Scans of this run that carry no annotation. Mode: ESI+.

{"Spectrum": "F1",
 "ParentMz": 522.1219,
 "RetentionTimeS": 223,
 "peakList": [[127.042, 18], [147.049, 13], [154.060, 12], [205.130, 9], [208.073, 11], [219.177, 13], [235.178, 10], [249.061, 10], [274.068, 100], [275.074, 28], [302.062, 12], [305.244, 11], [313.928, 12], [323.264, 10], [340.709, 13], [345.232, 15], [362.075, 15], [364.201, 10], [465.247, 10], [475.209, 10], [501.663, 11], [522.123, 67]]}

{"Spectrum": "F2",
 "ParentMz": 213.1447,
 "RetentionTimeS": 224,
 "peakList": [[99.082, 11], [112.083, 7], [129.050, 11], [137.088, 9], [143.993, 9], [149.132, 10], [194.162, 9], [213.148, 100]]}

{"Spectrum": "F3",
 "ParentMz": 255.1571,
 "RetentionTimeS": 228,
 "peakList": [[91.053, 11], [105.067, 9], [114.969, 8], [133.105, 12], [147.065, 12], [173.042, 8], [195.139, 11], [201.004, 12], [204.961, 5], [211.136, 8], [217.079, 13], [220.122, 7], [226.025, 11], [239.132, 10], [245.059, 6], [255.156, 100]]}

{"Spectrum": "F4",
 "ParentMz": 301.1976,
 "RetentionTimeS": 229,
 "peakList": [[89.053, 6], [119.081, 3], [135.101, 6], [158.072, 5], [159.005, 4], [185.125, 4], [188.915, 6], [189.109, 6], [257.143, 3], [264.159, 10], [271.107, 5], [283.142, 3], [283.175, 5], [295.095, 5], [299.102, 8], [299.175, 3], [301.197, 100]]}

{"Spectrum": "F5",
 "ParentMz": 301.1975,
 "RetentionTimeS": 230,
 "peakList": [[107.084, 6], [122.107, 6], [140.986, 5], [157.095, 9], [159.052, 9], [160.977, 5], [181.030, 4], [194.919, 3], [207.959, 6], [209.119, 15], [218.099, 6], [219.137, 6], [259.162, 6], [262.098, 7], [265.172, 4], [283.172, 5], [298.150, 6], [301.196, 100]]}

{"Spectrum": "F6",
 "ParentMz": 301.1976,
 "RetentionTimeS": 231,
 "peakList": [[112.989, 12], [123.118, 9], [132.080, 6], [152.113, 7], [158.993, 8], [159.111, 7], [177.011, 11], [178.054, 12], [213.163, 7], [239.167, 11], [241.144, 5], [271.074, 11], [285.129, 11], [299.172, 6], [301.194, 100]]}

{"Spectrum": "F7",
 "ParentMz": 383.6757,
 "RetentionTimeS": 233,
 "peakList": [[130.066, 2], [136.076, 2], [183.054, 2], [197.079, 2], [217.088, 2], [247.087, 2], [253.094, 2], [288.113, 2], [298.150, 2], [306.155, 2], [313.136, 2], [325.117, 2], [332.158, 2], [352.661, 2], [359.676, 2], [360.673, 3], [368.674, 5], [369.682, 4], [370.173, 3], [374.674, 11], [375.174, 6], [383.675, 100]]}

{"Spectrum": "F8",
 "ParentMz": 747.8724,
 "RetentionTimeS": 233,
 "peakList": [[130.066, 6], [298.145, 5], [360.673, 12], [374.670, 16], [383.677, 100], [384.174, 32], [384.682, 13], [385.672, 9], [496.219, 13], [591.275, 7], [600.281, 6], [609.299, 16], [610.312, 6], [649.374, 7], [692.364, 10], [704.374, 13], [720.370, 10], [722.388, 31], [723.380, 11], [732.370, 29], [733.373, 10], [747.877, 29]]}

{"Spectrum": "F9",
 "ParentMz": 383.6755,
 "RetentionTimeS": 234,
 "peakList": [[130.065, 2], [177.018, 4], [178.097, 2], [188.041, 3], [207.066, 3], [227.040, 2], [239.075, 3], [242.114, 2], [247.118, 2], [249.141, 3], [293.155, 3], [313.134, 3], [332.156, 4], [333.174, 2], [345.114, 2], [360.655, 3], [368.673, 3], [369.679, 4], [369.705, 2], [374.672, 13], [375.167, 8], [383.675, 100]]}

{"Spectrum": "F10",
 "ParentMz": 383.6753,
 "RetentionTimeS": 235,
 "peakList": [[166.058, 5], [170.065, 5], [172.084, 6], [210.051, 6], [250.091, 5], [287.129, 5], [288.201, 5], [293.131, 6], [303.068, 7], [304.120, 5], [310.189, 6], [321.163, 9], [323.081, 5], [327.185, 5], [347.166, 7], [361.169, 5], [363.143, 6], [368.665, 13], [374.669, 14], [374.725, 5], [375.178, 6], [383.678, 100]]}

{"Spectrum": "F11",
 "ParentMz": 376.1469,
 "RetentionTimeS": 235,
 "peakList": [[103.971, 3], [130.066, 19], [158.997, 2], [159.081, 2], [170.058, 2], [200.074, 2], [204.136, 2], [221.106, 2], [221.138, 2], [229.043, 2], [259.003, 2], [266.102, 2], [286.122, 2], [312.112, 2], [316.064, 2], [318.083, 2], [322.124, 3], [326.060, 2], [334.146, 2], [336.123, 2], [374.120, 2], [376.147, 100]]}

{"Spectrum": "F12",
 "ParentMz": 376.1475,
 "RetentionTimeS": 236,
 "peakList": [[130.065, 19], [159.013, 2], [170.059, 2], [197.003, 2], [205.095, 2], [214.027, 3], [235.081, 3], [242.079, 2], [272.121, 2], [279.061, 4], [312.105, 3], [328.103, 3], [331.209, 2], [339.131, 2], [339.157, 2], [343.138, 3], [348.096, 2], [348.139, 3], [362.651, 3], [367.136, 2], [368.140, 2], [376.147, 100]]}

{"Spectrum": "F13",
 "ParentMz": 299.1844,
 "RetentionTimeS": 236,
 "peakList": [[79.055, 56], [107.079, 54], [111.078, 35], [123.090, 49], [131.023, 40], [133.072, 40], [161.128, 39], [163.111, 47], [173.016, 54], [207.137, 65], [214.952, 40], [237.102, 30], [237.256, 44], [247.165, 42], [259.090, 33], [259.168, 28], [265.106, 44], [279.167, 46], [280.193, 75], [281.179, 100], [283.150, 33], [297.160, 42]]}

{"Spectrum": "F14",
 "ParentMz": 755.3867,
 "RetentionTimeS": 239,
 "peakList": [[104.847, 25], [165.089, 100], [166.093, 33], [187.096, 19], [203.103, 12], [207.068, 10], [269.176, 10], [284.093, 10], [291.265, 12], [325.234, 12], [335.217, 10], [337.232, 14], [345.059, 15], [346.068, 12], [347.069, 13], [361.093, 10], [443.304, 17], [489.319, 58], [490.315, 19], [499.404, 10], [507.324, 15], [508.331, 16]]}

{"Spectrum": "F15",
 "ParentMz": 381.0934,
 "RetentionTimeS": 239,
 "peakList": [[81.063, 5], [131.104, 5], [132.950, 4], [133.098, 5], [140.073, 6], [230.040, 3], [255.160, 4], [255.958, 6], [273.041, 3], [296.176, 7], [302.135, 11], [325.129, 6], [348.072, 6], [365.190, 4], [366.068, 6], [367.261, 5], [379.166, 4], [381.097, 100]]}

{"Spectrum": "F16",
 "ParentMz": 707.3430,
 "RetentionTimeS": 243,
 "peakList": [[91.054, 15], [145.087, 13], [163.059, 18], [171.001, 13], [189.112, 14], [231.180, 13], [245.121, 13], [245.136, 14], [273.190, 20], [291.193, 35], [307.187, 17], [325.281, 13], [347.222, 14], [349.238, 32], [365.230, 100], [367.244, 24], [369.122, 14], [383.246, 42], [384.250, 20], [482.901, 14], [510.272, 13], [705.356, 18]]}

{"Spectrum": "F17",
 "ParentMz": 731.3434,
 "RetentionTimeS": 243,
 "peakList": [[117.031, 9], [177.122, 12], [207.067, 11], [210.108, 10], [221.073, 11], [228.143, 11], [282.151, 23], [295.206, 12], [309.147, 10], [344.100, 10], [369.262, 12], [421.131, 12], [447.048, 10], [470.301, 10], [587.331, 11], [637.666, 12], [680.660, 12], [728.313, 14], [728.394, 19], [728.554, 11], [729.334, 56], [731.336, 100]]}

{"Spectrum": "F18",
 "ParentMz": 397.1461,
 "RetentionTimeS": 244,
 "peakList": [[117.087, 10], [138.087, 7], [148.966, 8], [173.131, 8], [189.126, 8], [207.057, 7], [217.075, 11], [219.118, 8], [231.094, 10], [233.118, 11], [262.241, 7], [264.074, 8], [267.117, 11], [298.115, 8], [325.119, 28], [326.120, 8], [339.149, 10], [341.067, 8], [355.155, 7], [395.259, 7], [395.448, 7], [397.141, 100]]}

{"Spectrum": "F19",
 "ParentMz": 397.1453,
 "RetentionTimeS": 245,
 "peakList": [[130.065, 4], [135.086, 5], [158.095, 5], [194.120, 4], [196.071, 4], [202.094, 6], [208.065, 6], [224.119, 7], [235.164, 4], [237.117, 4], [251.074, 3], [274.118, 6], [289.165, 4], [299.121, 7], [317.121, 7], [325.095, 5], [325.126, 15], [365.190, 3], [395.188, 5], [397.145, 100]]}

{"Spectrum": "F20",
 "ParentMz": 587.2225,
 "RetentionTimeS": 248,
 "peakList": [[97.029, 8], [105.066, 8], [117.069, 21], [127.030, 7], [152.055, 8], [159.118, 100], [160.123, 8], [171.119, 10], [177.127, 50], [178.131, 7], [201.133, 15], [215.152, 7], [239.139, 10], [267.134, 7], [299.093, 9], [339.169, 11], [353.135, 10], [371.142, 18], [389.161, 52], [390.162, 19], [396.978, 8], [407.171, 10]]}

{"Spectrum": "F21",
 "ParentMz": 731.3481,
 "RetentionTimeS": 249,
 "peakList": [[103.043, 7], [153.020, 6], [177.056, 10], [215.130, 6], [223.042, 7], [227.050, 6], [257.155, 6], [273.189, 6], [290.138, 6], [303.176, 7], [329.079, 9], [350.253, 7], [367.200, 7], [402.186, 7], [431.051, 6], [569.290, 6], [573.184, 6], [589.159, 6], [625.319, 6], [668.329, 6], [728.337, 9], [731.348, 100]]}

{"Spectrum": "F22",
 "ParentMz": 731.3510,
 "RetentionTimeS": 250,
 "peakList": [[109.102, 7], [119.086, 9], [138.128, 6], [208.082, 6], [213.135, 6], [351.118, 6], [362.253, 6], [367.244, 12], [368.243, 7], [369.119, 8], [396.938, 7], [413.217, 7], [467.027, 7], [468.235, 8], [569.296, 14], [643.051, 7], [653.253, 7], [668.710, 6], [684.362, 7], [711.826, 7], [729.353, 6], [731.348, 100]]}

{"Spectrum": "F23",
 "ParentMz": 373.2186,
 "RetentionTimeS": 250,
 "peakList": [[116.990, 8], [162.021, 7], [176.120, 9], [185.019, 7], [206.938, 5], [213.094, 8], [221.032, 6], [238.169, 12], [284.127, 7], [305.112, 12], [313.171, 9], [331.151, 9], [346.042, 5], [353.115, 6], [353.175, 8], [365.160, 11], [373.218, 100]]}

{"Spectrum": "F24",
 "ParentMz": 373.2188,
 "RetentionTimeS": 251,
 "peakList": [[87.043, 3], [89.053, 3], [91.041, 3], [123.121, 4], [211.059, 3], [213.085, 6], [213.164, 3], [219.010, 3], [221.111, 4], [242.069, 3], [293.042, 4], [301.094, 3], [305.099, 3], [307.845, 2], [308.236, 4], [317.050, 3], [325.113, 3], [330.148, 6], [339.121, 3], [365.160, 2], [371.160, 4], [373.220, 100]]}

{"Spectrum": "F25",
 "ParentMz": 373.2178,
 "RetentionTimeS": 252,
 "peakList": [[89.059, 5], [129.103, 5], [130.999, 5], [147.045, 5], [158.990, 4], [163.114, 7], [167.024, 5], [169.125, 4], [197.042, 6], [201.003, 4], [205.050, 4], [211.055, 11], [243.088, 5], [247.148, 4], [252.104, 5], [269.102, 5], [274.112, 5], [293.128, 6], [293.214, 5], [325.122, 28], [326.110, 5], [373.217, 100]]}

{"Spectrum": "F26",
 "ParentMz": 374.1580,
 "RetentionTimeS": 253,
 "peakList": [[95.081, 21], [148.075, 19], [191.024, 25], [211.062, 29], [212.067, 20], [215.068, 30], [234.090, 20], [237.083, 19], [252.091, 25], [282.791, 24], [285.102, 36], [307.159, 31], [308.918, 24], [325.124, 69], [326.129, 20], [333.112, 53], [357.910, 28], [359.199, 35], [365.150, 25], [365.654, 22], [366.162, 24], [374.158, 100]]}

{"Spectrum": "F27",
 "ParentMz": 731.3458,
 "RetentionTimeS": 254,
 "peakList": [[147.044, 4], [161.148, 4], [206.997, 4], [221.079, 11], [269.171, 5], [270.176, 4], [289.064, 4], [295.050, 4], [318.143, 7], [350.238, 4], [368.251, 4], [369.256, 4], [411.101, 5], [518.284, 4], [567.305, 4], [569.285, 5], [569.317, 4], [631.113, 4], [644.735, 4], [716.925, 5], [729.342, 4], [731.344, 100]]}

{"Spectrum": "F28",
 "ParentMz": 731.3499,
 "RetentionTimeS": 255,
 "peakList": [[132.082, 7], [153.995, 7], [161.137, 9], [173.102, 10], [175.073, 7], [195.069, 8], [221.079, 11], [244.091, 8], [320.227, 10], [368.249, 9], [372.104, 15], [469.421, 8], [471.189, 7], [531.317, 8], [569.293, 8], [577.178, 10], [580.244, 10], [634.658, 7], [721.870, 8], [729.358, 10], [729.417, 9], [731.341, 100]]}

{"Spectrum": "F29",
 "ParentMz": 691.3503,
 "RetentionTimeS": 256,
 "peakList": [[133.060, 13], [133.094, 12], [195.143, 23], [207.083, 14], [252.142, 12], [269.169, 100], [270.179, 35], [275.202, 26], [291.195, 14], [311.112, 13], [325.051, 12], [349.238, 35], [363.211, 13], [367.256, 31], [413.213, 16], [432.252, 12], [491.286, 12], [493.118, 12], [507.014, 13], [511.280, 18], [587.324, 12], [691.360, 13]]}

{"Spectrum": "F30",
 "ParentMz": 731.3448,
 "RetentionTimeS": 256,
 "peakList": [[127.039, 6], [143.050, 5], [147.034, 4], [161.057, 4], [170.995, 4], [175.108, 4], [177.114, 4], [184.029, 4], [185.038, 8], [189.158, 5], [249.061, 4], [269.172, 11], [270.178, 5], [287.118, 5], [365.107, 4], [368.252, 5], [385.149, 5], [405.157, 4], [569.283, 5], [570.281, 6], [729.334, 11], [731.346, 100]]}

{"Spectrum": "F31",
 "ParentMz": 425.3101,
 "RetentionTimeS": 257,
 "peakList": [[96.077, 12], [117.090, 100], [143.092, 15], [159.123, 15], [160.012, 15], [173.133, 10], [175.131, 56], [192.137, 14], [205.123, 18], [210.088, 12], [211.149, 13], [233.179, 41], [251.187, 28], [255.060, 18], [277.184, 17], [331.041, 12], [334.169, 12], [362.131, 12], [377.105, 12], [423.241, 50], [423.281, 12], [425.314, 50]]}

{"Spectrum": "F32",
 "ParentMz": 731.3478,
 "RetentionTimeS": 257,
 "peakList": [[91.061, 3], [148.075, 3], [203.093, 3], [221.080, 3], [293.118, 3], [350.236, 3], [363.033, 3], [365.104, 3], [389.169, 3], [417.227, 3], [417.313, 3], [457.219, 6], [459.156, 3], [518.251, 3], [569.290, 8], [570.288, 4], [633.273, 4], [698.734, 3], [708.722, 4], [728.350, 3], [729.331, 4], [731.345, 100]]}

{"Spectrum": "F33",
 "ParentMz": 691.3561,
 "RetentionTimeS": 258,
 "peakList": [[119.087, 16], [135.115, 19], [138.070, 18], [159.074, 12], [198.135, 12], [207.119, 13], [263.932, 11], [269.174, 100], [270.176, 15], [305.127, 16], [311.180, 14], [312.171, 12], [379.147, 13], [447.290, 18], [449.722, 18], [511.260, 19], [550.556, 16], [592.183, 14], [658.690, 13], [673.340, 14], [689.146, 14], [689.322, 14]]}

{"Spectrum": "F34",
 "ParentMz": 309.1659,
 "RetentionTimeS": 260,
 "peakList": [[99.044, 4], [117.089, 3], [121.099, 2], [131.002, 2], [139.103, 3], [140.980, 3], [141.147, 2], [161.098, 2], [161.138, 3], [173.008, 2], [183.088, 3], [190.122, 4], [219.747, 2], [252.952, 3], [253.018, 3], [266.109, 4], [266.249, 2], [268.940, 2], [278.122, 3], [293.216, 2], [307.193, 3], [309.167, 100]]}

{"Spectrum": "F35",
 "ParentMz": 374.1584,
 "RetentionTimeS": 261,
 "peakList": [[116.986, 11], [131.111, 11], [150.022, 12], [156.033, 13], [158.994, 17], [180.072, 15], [213.051, 13], [244.089, 19], [252.092, 17], [264.133, 15], [293.131, 51], [318.112, 21], [323.050, 12], [324.114, 14], [325.122, 77], [333.119, 30], [351.160, 21], [355.654, 12], [363.188, 14], [372.148, 13], [372.210, 32], [374.160, 100]]}

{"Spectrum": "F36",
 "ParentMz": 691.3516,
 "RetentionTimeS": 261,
 "peakList": [[159.114, 10], [163.073, 5], [165.102, 5], [173.045, 6], [177.131, 10], [211.136, 6], [227.137, 5], [247.213, 7], [253.001, 5], [269.175, 100], [270.175, 16], [271.191, 5], [275.201, 8], [301.052, 5], [349.235, 11], [350.234, 5], [413.225, 6], [431.240, 10], [439.047, 5], [511.289, 11], [590.758, 5], [646.159, 5]]}

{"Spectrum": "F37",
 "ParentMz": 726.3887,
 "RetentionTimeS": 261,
 "peakList": [[145.102, 20], [173.126, 13], [175.075, 13], [229.140, 15], [255.161, 14], [269.169, 50], [275.201, 25], [289.199, 13], [331.222, 14], [349.234, 77], [350.246, 16], [367.245, 13], [368.254, 19], [419.130, 13], [457.308, 19], [511.279, 14], [530.318, 14], [569.291, 26], [679.393, 20], [680.389, 16], [723.377, 100], [724.372, 19]]}

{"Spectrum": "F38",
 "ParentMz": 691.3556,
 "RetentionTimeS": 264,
 "peakList": [[119.082, 9], [149.134, 13], [150.094, 7], [160.111, 10], [163.071, 9], [207.148, 7], [220.107, 7], [229.143, 13], [237.148, 6], [269.173, 100], [270.175, 15], [345.066, 6], [349.233, 16], [378.091, 6], [402.269, 6], [413.210, 8], [432.231, 6], [442.152, 6], [531.143, 6], [575.269, 6], [624.181, 6], [673.346, 9]]}

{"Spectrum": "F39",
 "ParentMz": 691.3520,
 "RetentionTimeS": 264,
 "peakList": [[119.085, 4], [159.114, 6], [161.132, 6], [165.095, 4], [167.039, 4], [173.045, 4], [177.125, 10], [195.139, 7], [206.055, 6], [213.142, 5], [251.169, 6], [269.175, 100], [270.175, 25], [339.172, 5], [349.232, 16], [351.257, 4], [353.189, 5], [367.241, 6], [413.215, 22], [431.215, 4], [628.187, 6], [689.370, 5]]}

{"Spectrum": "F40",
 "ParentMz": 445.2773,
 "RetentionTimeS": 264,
 "peakList": [[83.047, 4], [123.084, 4], [137.132, 4], [169.084, 3], [171.048, 4], [175.134, 3], [176.120, 5], [225.160, 5], [234.060, 5], [271.145, 4], [307.085, 4], [317.042, 2], [329.042, 5], [334.663, 4], [346.091, 4], [364.973, 3], [365.137, 3], [370.171, 4], [398.863, 3], [409.077, 3], [425.315, 5], [445.277, 100]]}

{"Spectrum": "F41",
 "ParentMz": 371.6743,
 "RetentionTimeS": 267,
 "peakList": [[153.017, 1], [189.083, 2], [190.125, 1], [193.093, 1], [199.128, 2], [221.109, 2], [253.101, 1], [255.067, 2], [271.142, 2], [285.105, 1], [306.126, 2], [326.674, 2], [328.139, 3], [328.663, 1], [335.665, 4], [340.655, 7], [341.159, 2], [343.070, 2], [348.666, 2], [349.659, 12], [362.671, 3], [371.676, 100]]}

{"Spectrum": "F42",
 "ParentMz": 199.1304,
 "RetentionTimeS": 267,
 "peakList": [[81.031, 100], [81.111, 8], [99.042, 7], [111.037, 26], [139.073, 32], [141.084, 9], [144.964, 11], [155.063, 7], [165.966, 5], [181.124, 7]]}

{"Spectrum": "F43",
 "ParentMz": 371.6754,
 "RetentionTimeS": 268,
 "peakList": [[153.015, 5], [181.018, 3], [257.116, 4], [262.132, 4], [270.114, 4], [299.053, 4], [313.069, 5], [314.036, 3], [314.149, 5], [315.085, 11], [327.046, 8], [329.055, 4], [340.657, 9], [343.080, 100], [344.047, 3], [344.082, 18], [349.659, 15], [353.661, 4], [357.092, 14], [358.103, 10], [362.666, 4], [371.676, 99]]}

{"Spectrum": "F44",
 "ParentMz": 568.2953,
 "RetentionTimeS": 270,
 "peakList": [[99.043, 100], [100.046, 9], [230.112, 7], [231.126, 7], [317.142, 8], [321.148, 6], [343.152, 5], [347.167, 17], [350.234, 5], [394.130, 8], [413.051, 7], [415.234, 6], [427.290, 6], [445.220, 5], [479.255, 6], [501.237, 9], [521.717, 5], [523.108, 7], [526.512, 7], [548.220, 5], [552.297, 6], [568.297, 39]]}

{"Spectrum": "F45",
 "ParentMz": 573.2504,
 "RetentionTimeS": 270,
 "peakList": [[166.053, 3], [222.087, 2], [286.127, 2], [287.224, 2], [301.067, 2], [322.757, 2], [323.083, 2], [343.137, 8], [371.061, 2], [442.154, 2], [460.660, 3], [463.231, 2], [472.254, 2], [485.216, 2], [501.223, 3], [520.213, 2], [521.004, 2], [524.339, 2], [559.131, 2], [570.298, 8], [571.301, 8], [573.250, 100]]}

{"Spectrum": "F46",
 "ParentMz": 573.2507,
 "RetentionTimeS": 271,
 "peakList": [[99.042, 10], [103.077, 5], [109.027, 4], [117.089, 9], [165.057, 4], [167.139, 4], [187.055, 4], [189.150, 4], [200.152, 4], [209.765, 4], [218.113, 5], [268.122, 4], [299.160, 4], [313.119, 4], [340.183, 4], [444.105, 4], [480.349, 4], [556.899, 4], [570.271, 5], [570.314, 8], [571.096, 5], [573.252, 100]]}

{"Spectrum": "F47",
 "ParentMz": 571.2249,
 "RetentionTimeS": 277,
 "peakList": [[103.075, 7], [110.069, 9], [159.112, 23], [160.122, 13], [162.070, 8], [168.063, 7], [177.123, 9], [185.106, 11], [223.173, 7], [253.064, 8], [291.200, 9], [320.126, 11], [323.171, 28], [337.052, 9], [348.156, 9], [366.092, 9], [465.173, 9], [477.167, 8], [479.259, 26], [526.510, 16], [569.290, 69], [571.229, 100]]}

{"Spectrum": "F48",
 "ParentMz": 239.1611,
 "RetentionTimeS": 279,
 "peakList": [[109.104, 11], [149.009, 9], [175.114, 10], [178.122, 100], [179.069, 13], [180.120, 12], [193.099, 7], [223.132, 12]]}

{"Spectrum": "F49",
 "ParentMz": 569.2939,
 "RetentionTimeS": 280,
 "peakList": [[103.073, 6], [117.074, 7], [121.099, 4], [145.048, 4], [163.114, 5], [199.126, 6], [237.870, 4], [269.177, 6], [270.178, 5], [299.213, 5], [305.143, 5], [309.204, 4], [318.177, 4], [327.112, 4], [379.168, 5], [471.211, 5], [479.262, 6], [526.513, 4], [537.397, 5], [564.818, 5], [567.283, 12], [569.291, 100]]}

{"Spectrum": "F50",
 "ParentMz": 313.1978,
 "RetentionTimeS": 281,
 "peakList": [[145.039, 7], [183.137, 7], [184.993, 10], [189.065, 8], [209.033, 8], [222.059, 6], [249.100, 5], [250.057, 5], [258.187, 5], [268.950, 12], [276.811, 5], [313.200, 100]]}

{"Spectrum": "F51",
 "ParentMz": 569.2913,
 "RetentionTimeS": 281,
 "peakList": [[118.052, 13], [185.090, 10], [212.118, 8], [213.088, 10], [242.980, 9], [243.111, 10], [262.029, 8], [279.160, 14], [298.026, 13], [301.119, 8], [305.203, 8], [323.173, 12], [331.182, 13], [342.967, 9], [347.120, 10], [351.105, 10], [355.162, 8], [395.997, 9], [467.181, 8], [560.173, 8], [566.317, 9], [569.292, 100]]}

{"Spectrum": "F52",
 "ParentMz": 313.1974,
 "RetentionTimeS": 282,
 "peakList": [[95.087, 6], [107.078, 4], [142.156, 5], [161.007, 5], [178.997, 6], [182.055, 6], [233.121, 5], [250.869, 6], [262.904, 5], [274.059, 11], [313.196, 100]]}

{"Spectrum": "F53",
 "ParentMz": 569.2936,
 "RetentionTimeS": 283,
 "peakList": [[123.083, 7], [151.113, 2], [189.057, 3], [193.097, 2], [245.145, 4], [255.122, 3], [275.132, 3], [323.186, 4], [331.100, 3], [337.118, 3], [369.088, 3], [396.029, 3], [441.703, 3], [457.181, 3], [468.020, 3], [479.254, 8], [526.499, 3], [545.787, 4], [546.994, 3], [566.260, 3], [567.298, 3], [569.292, 100]]}

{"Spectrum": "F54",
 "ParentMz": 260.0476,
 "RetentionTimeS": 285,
 "peakList": [[151.027, 13], [158.045, 10], [167.030, 22], [167.062, 9], [169.032, 8], [186.032, 19], [195.033, 26], [196.011, 8], [196.029, 8], [207.036, 13], [208.029, 14], [209.016, 12], [223.020, 12], [223.059, 52], [224.037, 9], [224.065, 75], [224.994, 23], [225.045, 100], [226.041, 87], [227.040, 60], [228.035, 16], [260.047, 96]]}

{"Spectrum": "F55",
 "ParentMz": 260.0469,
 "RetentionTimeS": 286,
 "peakList": [[151.149, 4], [158.023, 5], [169.037, 8], [184.992, 6], [186.030, 5], [191.001, 13], [195.030, 9], [209.033, 5], [213.080, 5], [223.038, 6], [223.062, 40], [224.065, 100], [225.043, 65], [226.041, 36], [226.964, 4], [227.039, 21], [228.022, 16], [228.047, 4], [241.021, 6], [242.022, 7], [246.997, 8], [260.045, 31]]}

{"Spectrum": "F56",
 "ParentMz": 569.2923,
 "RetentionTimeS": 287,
 "peakList": [[87.046, 5], [133.087, 6], [142.123, 5], [147.025, 5], [185.047, 6], [193.091, 5], [221.137, 10], [231.047, 5], [271.110, 6], [293.140, 7], [295.150, 5], [305.239, 7], [314.064, 5], [424.822, 8], [445.886, 5], [447.022, 5], [486.707, 6], [490.209, 5], [502.003, 6], [531.305, 5], [567.284, 12], [569.296, 100]]}

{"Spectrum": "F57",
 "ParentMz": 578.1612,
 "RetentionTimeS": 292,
 "peakList": [[148.086, 9], [161.137, 8], [165.053, 12], [232.105, 11], [259.032, 9], [259.194, 11], [297.064, 8], [299.033, 16], [327.061, 11], [343.101, 9], [351.251, 21], [357.068, 9], [362.057, 22], [371.058, 59], [379.058, 16], [380.071, 20], [385.086, 8], [386.084, 38], [401.113, 18], [485.668, 10], [576.415, 13], [578.162, 100]]}

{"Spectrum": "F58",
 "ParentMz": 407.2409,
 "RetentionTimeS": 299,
 "peakList": [[138.140, 5], [139.039, 5], [209.113, 3], [233.032, 5], [237.191, 8], [287.119, 6], [289.124, 6], [304.095, 8], [321.049, 4], [339.167, 6], [349.100, 5], [361.965, 4], [365.119, 5], [367.083, 4], [374.967, 4], [393.273, 6], [394.131, 5], [401.671, 4], [405.182, 7], [405.227, 65], [405.290, 5], [407.239, 100]]}

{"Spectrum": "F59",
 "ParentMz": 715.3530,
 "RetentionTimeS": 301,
 "peakList": [[145.101, 5], [177.004, 5], [186.050, 8], [194.039, 5], [203.056, 8], [305.088, 5], [327.150, 5], [332.109, 6], [351.260, 6], [385.116, 5], [401.203, 6], [425.263, 5], [505.176, 5], [529.068, 5], [536.209, 5], [553.305, 12], [554.311, 5], [641.330, 6], [712.335, 9], [712.851, 5], [713.330, 9], [715.347, 100]]}

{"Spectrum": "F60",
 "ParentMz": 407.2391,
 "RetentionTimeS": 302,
 "peakList": [[135.079, 7], [175.091, 5], [183.061, 7], [185.108, 8], [199.060, 14], [235.981, 9], [291.067, 7], [308.993, 8], [315.017, 8], [316.949, 11], [329.063, 8], [340.984, 9], [348.128, 11], [354.063, 8], [354.879, 8], [359.150, 11], [367.286, 11], [390.097, 7], [405.185, 11], [405.217, 8], [405.247, 15], [407.245, 100]]}

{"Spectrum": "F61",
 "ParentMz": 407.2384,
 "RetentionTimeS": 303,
 "peakList": [[101.053, 8], [148.118, 10], [207.129, 7], [247.121, 8], [248.134, 13], [272.890, 8], [283.094, 7], [287.150, 14], [301.085, 18], [321.165, 7], [366.738, 6], [367.009, 12], [368.849, 8], [370.013, 6], [371.069, 7], [371.105, 7], [378.664, 9], [389.250, 7], [390.200, 9], [400.314, 10], [405.235, 10], [407.240, 100]]}

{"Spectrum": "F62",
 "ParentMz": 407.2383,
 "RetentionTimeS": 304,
 "peakList": [[101.058, 10], [102.090, 8], [115.081, 14], [123.024, 13], [139.075, 14], [166.986, 10], [195.057, 11], [223.096, 10], [225.072, 21], [244.964, 8], [252.969, 9], [259.128, 11], [267.084, 8], [277.011, 8], [279.085, 14], [293.158, 12], [302.164, 10], [344.074, 8], [355.140, 8], [358.040, 9], [405.104, 8], [407.243, 100]]}

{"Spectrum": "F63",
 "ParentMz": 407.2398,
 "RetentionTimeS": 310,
 "peakList": [[105.055, 10], [117.089, 4], [143.088, 5], [153.082, 5], [183.019, 4], [211.023, 17], [241.072, 36], [242.072, 9], [246.988, 6], [264.126, 5], [268.021, 4], [281.145, 6], [285.154, 5], [308.983, 4], [330.886, 5], [331.176, 4], [348.868, 4], [349.080, 4], [358.144, 4], [388.162, 4], [405.150, 53], [407.238, 100]]}

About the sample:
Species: Citrus sinensis
Acquired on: maXis 4G
Study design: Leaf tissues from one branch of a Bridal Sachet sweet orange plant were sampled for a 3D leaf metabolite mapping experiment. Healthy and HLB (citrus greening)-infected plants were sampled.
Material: leaf
Extract: ethanol (100%)
Data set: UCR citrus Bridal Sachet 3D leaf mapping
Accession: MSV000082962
